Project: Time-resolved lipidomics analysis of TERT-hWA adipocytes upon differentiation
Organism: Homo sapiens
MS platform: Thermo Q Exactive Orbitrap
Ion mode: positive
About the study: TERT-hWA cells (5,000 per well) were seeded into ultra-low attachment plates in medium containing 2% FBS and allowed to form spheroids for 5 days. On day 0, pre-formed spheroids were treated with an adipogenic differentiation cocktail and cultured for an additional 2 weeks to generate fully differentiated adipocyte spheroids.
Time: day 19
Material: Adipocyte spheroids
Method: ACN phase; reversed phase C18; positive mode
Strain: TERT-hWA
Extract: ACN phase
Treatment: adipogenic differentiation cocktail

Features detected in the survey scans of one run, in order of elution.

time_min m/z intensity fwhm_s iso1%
15.70 261.131 5.3e4 48 -
15.75 845.801 4.2e4 94 -
15.75 375.214 4.1e4 27 -
15.75 562.819 4.0e4 35 -
15.75 302.233 3.7e4 11 -
15.79 834.681 1.5e5 16 53
15.79 812.699 9.9e4 16 -
15.79 489.877 3.7e4 32 -
15.79 1042.804 3.6e4 22 -
15.83 328.321 4.3e4 94 -
15.83 320.244 4.0e4 38 -
15.83 351.178 3.9e4 29 -
15.88 289.142 4.6e4 21 -
15.88 293.136 4.5e4 73 -
15.97 869.721 6.2e4 32 -
15.97 344.035 4.0e4 46 -
15.97 582.863 4.0e4 27 -
15.97 402.825 3.5e4 27 -
16.01 432.919 4.1e4 64 -
16.01 855.830 3.8e4 13 -
16.06 462.147 6.9e4 174 -
16.06 279.121 4.0e4 19 -
16.06 672.527 3.9e4 13 -
16.06 864.766 3.8e4 13 -
16.06 536.879 3.7e4 21 -
16.10 843.706 9.2e4 13 -
16.10 838.751 6.5e4 11 -
16.10 547.473 5.0e4 13 -
16.19 613.184 4.1e4 83 -
16.19 765.579 3.7e4 27 -
16.24 837.683 5.4e4 35 -
16.24 305.252 5.1e4 40 -
16.24 427.847 3.9e4 29 -
16.24 407.281 3.7e4 24 -
16.28 279.180 3.6e4 13 -
16.28 628.194 3.6e4 32 -
16.32 352.234 4.6e4 271 -
16.37 400.904 5.2e4 222 -
16.37 341.194 4.0e4 19 -
16.41 322.296 4.0e4 45 -
16.41 489.877 3.4e4 35 -
16.46 536.804 4.8e4 77 -
16.46 310.201 4.7e4 48 -
16.46 285.243 4.4e4 64 -
16.46 276.120 4.2e4 67 -
16.46 693.837 3.8e4 22 -
16.50 731.560 8.7e4 16 -
16.50 316.212 5.3e4 615 -
16.50 327.382 5.0e4 248 -
16.55 736.646 1.2e5 19 -
16.55 738.661 4.8e4 16 -
16.55 321.206 4.7e4 21 -
16.55 328.248 3.9e4 30 -
16.59 741.601 1.1e5 16 -
16.59 647.560 7.4e4 11 -
16.64 350.218 4.6e4 64 -
16.64 300.254 4.3e4 21 -
16.64 384.348 3.8e4 32 -
16.68 689.570 8.9e4 13 -
16.68 421.889 4.2e4 51 -
16.73 684.615 1.0e5 16 -
16.73 311.221 4.0e4 67 -
16.77 305.252 4.8e4 50 -
16.77 279.121 4.4e4 21 -
16.77 312.253 4.1e4 37 -
16.82 402.358 5.4e4 587 -
16.82 555.178 4.3e4 38 -
16.86 399.200 5.0e4 24 -
16.86 1032.775 4.8e4 16 -
16.86 298.246 4.1e4 13 -
16.90 765.579 4.0e4 27 -
16.90 344.035 4.0e4 21 -
16.95 920.313 1.2e5 13 85
16.95 431.239 4.6e4 51 -
16.95 300.114 4.6e4 29 -
16.95 337.163 4.2e4 35 -
16.95 855.830 3.5e4 21 -
16.99 544.893 3.8e4 24 -
17.04 470.813 4.1e4 59 -
17.04 369.298 3.7e4 40 -
17.08 338.232 4.5e4 51 -
17.08 480.159 4.4e4 112 -
17.08 315.150 4.0e4 35 -
17.08 318.228 3.9e4 29 -
17.13 871.737 5.4e4 13 -
17.13 328.321 4.4e4 67 -
17.13 319.285 4.3e4 53 -
17.13 353.194 4.1e4 40 -
17.17 1054.299 1.4e5 13 100
17.17 276.181 4.7e4 248 -
17.21 489.877 4.6e4 24 -
17.21 761.590 4.3e4 29 -
17.21 286.274 4.2e4 27 -
17.26 866.783 4.8e4 13 -
17.26 604.791 4.0e4 16 -
17.26 321.206 3.7e4 27 -
17.30 855.829 4.3e4 21 -
17.35 330.191 3.6e4 32 -
17.39 628.195 4.3e4 48 -
17.44 769.633 1.7e5 29 59
